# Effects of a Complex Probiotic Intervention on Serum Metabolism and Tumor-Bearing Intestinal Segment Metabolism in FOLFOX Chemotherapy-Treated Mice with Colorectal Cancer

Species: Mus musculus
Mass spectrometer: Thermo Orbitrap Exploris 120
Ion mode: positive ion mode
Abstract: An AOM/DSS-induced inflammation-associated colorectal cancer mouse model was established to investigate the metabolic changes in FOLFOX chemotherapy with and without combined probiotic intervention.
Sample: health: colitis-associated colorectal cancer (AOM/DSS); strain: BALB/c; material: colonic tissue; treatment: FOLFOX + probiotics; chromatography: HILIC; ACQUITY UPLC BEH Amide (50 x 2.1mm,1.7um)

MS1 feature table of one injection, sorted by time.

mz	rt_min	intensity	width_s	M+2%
332.164	1.99	9.0e5	7	-
174.102	1.99	6.3e5	7	-
294.090	1.99	4.3e5	13	-
411.057	1.99	2.7e5	7	-
169.060	1.99	2.7e5	14	-
390.162	1.99	2.6e5	7	-
660.102	1.99	2.6e5	5	-
289.150	2.00	6.6e5	3	-
358.258	2.00	6.1e5	3	-
125.082	2.00	5.5e5	27	-
196.080	2.00	4.4e5	4	-
316.042	2.00	3.9e5	13	-
708.394	2.00	3.9e5	3	-
352.161	2.00	2.9e5	11	-
454.328	2.01	2.0e6	3	-
127.098	2.01	9.6e5	7	-
282.112	2.01	4.2e5	3	-
478.269	2.01	3.4e5	3	-
351.078	2.01	2.8e5	7	-
158.012	2.01	2.7e5	8	-
198.062	2.03	1.2e6	4	-
392.021	2.03	6.8e5	10	-
376.047	2.03	5.0e5	10	-
168.025	2.03	4.1e5	13	-
125.071	2.03	3.5e5	15	-
199.999	2.03	3.0e5	8	-
384.274	2.04	3.3e6	3	-
181.028	2.04	1.8e6	9	-
140.002	2.04	1.8e6	8	-
172.083	2.04	3.9e5	5	-
186.112	2.04	2.8e5	5	-
258.108	2.05	1.3e6	4	-
126.066	2.05	6.5e5	10	-
124.024	2.05	5.6e5	7	-
369.152	2.05	4.8e5	3	-
526.189	2.05	4.6e5	4	-
184.003	2.05	4.6e5	11	-
302.207	2.05	4.5e5	3	-
187.047	2.05	3.8e5	9	-
108.055	2.06	2.3e6	9	-
